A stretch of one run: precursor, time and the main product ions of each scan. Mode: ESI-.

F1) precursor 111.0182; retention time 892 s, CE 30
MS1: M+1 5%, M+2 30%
{"peak_list": [[67.0282, 1], [68.0123, 2], [68.0237, 1], [83.0484, 2], [111.0181, 100]]}

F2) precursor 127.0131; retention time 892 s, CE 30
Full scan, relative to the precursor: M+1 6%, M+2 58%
{"peak_list": [[62.0595, 3], [69.9688, 3], [69.9729, 4], [82.0280, 17], [83.0482, 5], [84.0437, 9], [85.0276, 4], [93.0319, 4], [100.0387, 4], [111.9465, 4], [123.0823, 3], [127.0131, 100]]}

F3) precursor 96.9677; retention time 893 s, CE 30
{"peak_list": [[78.9572, 100], [79.9555, 1], [96.9678, 18]]}

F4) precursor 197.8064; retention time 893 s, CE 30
{"peak_list": [[61.9866, 23], [78.9571, 1], [87.9233, 3], [101.9228, 1], [103.9184, 65], [122.8923, 22], [123.9001, 16], [123.9445, 4], [135.9002, 1], [141.9108, 43], [153.8983, 21], [154.9040, 5], [155.1058, 2], [160.8404, 34], [162.8374, 91], [169.9059, 15], [197.8065, 100]]}

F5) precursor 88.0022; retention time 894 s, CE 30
{"peak_list": [[59.0120, 6], [60.9913, 100], [71.0120, 14]]}

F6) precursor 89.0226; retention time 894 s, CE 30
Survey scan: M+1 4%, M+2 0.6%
{"peak_list": [[59.0120, 1], [60.9913, 16], [71.0120, 3], [87.0068, 1], [89.0226, 100]]}

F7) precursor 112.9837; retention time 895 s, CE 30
{"peak_list": [[68.9939, 100], [69.0328, 15], [69.9972, 1], [71.0120, 2], [85.0276, 10], [86.0230, 1], [112.9835, 5]]}

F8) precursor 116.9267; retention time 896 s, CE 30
{"peak_list": [[59.0121, 2], [71.0485, 1], [72.0074, 1], [73.0277, 60], [74.0230, 2], [74.0310, 2], [99.0069, 5], [99.9239, 13], [100.9240, 1], [116.9267, 100]]}

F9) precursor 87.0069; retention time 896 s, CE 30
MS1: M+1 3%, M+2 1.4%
{"peak_list": [[59.0121, 4], [59.9834, 2], [69.9424, 4], [70.0137, 2], [87.0069, 100]]}

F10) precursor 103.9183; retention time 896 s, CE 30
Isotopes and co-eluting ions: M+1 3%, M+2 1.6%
{"peak_list": [[59.0120, 2], [72.9912, 6], [75.0070, 6], [87.9233, 3], [103.9184, 100]]}

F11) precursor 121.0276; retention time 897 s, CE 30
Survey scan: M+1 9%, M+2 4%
{"peak_list": [[66.0331, 1], [94.0280, 21], [108.0199, 1], [121.0277, 100]]}

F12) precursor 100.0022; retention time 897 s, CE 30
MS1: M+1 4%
{"peak_list": [[55.0172, 2], [55.9019, 2], [57.0329, 46], [59.0120, 5], [71.0119, 5], [72.9913, 56], [73.0277, 18], [83.0119, 4], [100.0022, 100]]}

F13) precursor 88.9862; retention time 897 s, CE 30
{"peak_list": [[59.0120, 9], [60.9914, 100], [71.0120, 18], [87.0071, 5], [88.9862, 63]]}

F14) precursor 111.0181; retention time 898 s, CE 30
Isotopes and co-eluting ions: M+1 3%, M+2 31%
{"peak_list": [[67.0171, 2], [67.0282, 2], [68.0122, 2], [68.0870, 1], [83.0117, 1], [83.0481, 1], [111.0181, 100]]}

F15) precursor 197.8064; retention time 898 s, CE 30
{"peak_list": [[61.9866, 19], [78.9569, 1], [87.9233, 3], [103.9183, 50], [108.9127, 1], [122.8923, 19], [123.9001, 14], [123.9446, 2], [141.9107, 39], [153.8983, 16], [154.0858, 1], [154.9032, 3], [155.1066, 1], [160.8404, 31], [162.8374, 89], [163.8376, 1], [169.9055, 9], [197.8064, 100]]}

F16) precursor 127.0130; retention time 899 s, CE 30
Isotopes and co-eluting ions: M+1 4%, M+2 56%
{"peak_list": [[82.0280, 23], [83.0117, 5], [84.0435, 6], [97.0178, 3], [127.0129, 100]]}

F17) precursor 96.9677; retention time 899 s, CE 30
{"peak_list": [[78.9572, 100], [79.9556, 1], [96.9678, 20]]}

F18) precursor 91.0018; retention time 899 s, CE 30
{"peak_list": [[59.0785, 67], [62.9956, 100], [65.0130, 88], [85.8843, 64]]}

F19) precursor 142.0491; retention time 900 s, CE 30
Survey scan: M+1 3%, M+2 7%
{"peak_list": [[59.0118, 5], [99.0429, 5], [142.0493, 100]]}

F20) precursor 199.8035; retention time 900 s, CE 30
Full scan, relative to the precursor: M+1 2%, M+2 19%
{"peak_list": [[61.9866, 9], [71.8761, 1], [99.9240, 5], [103.9185, 27], [109.9054, 1], [115.9189, 2], [124.8893, 8], [125.8973, 6], [139.1109, 4], [143.9079, 18], [155.8954, 10], [156.1011, 2], [156.8986, 1], [162.8374, 58], [164.8344, 59], [171.9026, 6], [183.1005, 4], [199.8035, 100]]}

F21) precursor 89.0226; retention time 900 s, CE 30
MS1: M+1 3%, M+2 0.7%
{"peak_list": [[59.0119, 1], [60.9914, 22], [71.0120, 1], [87.0070, 1], [89.0225, 100]]}

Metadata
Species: Homo sapiens
Preparation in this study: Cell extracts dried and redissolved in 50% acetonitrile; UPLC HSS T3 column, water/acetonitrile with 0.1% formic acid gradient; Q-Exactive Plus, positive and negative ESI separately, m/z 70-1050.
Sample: genotype: SIRT3 knockdown (shSIRT3); strain: RKO; time: 72 h pyruvate deprivation; treatment: nicotinamide 10 mM for 6 h, then pyruvate deprivation; material: colorectal cancer cells; method: negative mode, HSS T3 reversed phase
Dataset: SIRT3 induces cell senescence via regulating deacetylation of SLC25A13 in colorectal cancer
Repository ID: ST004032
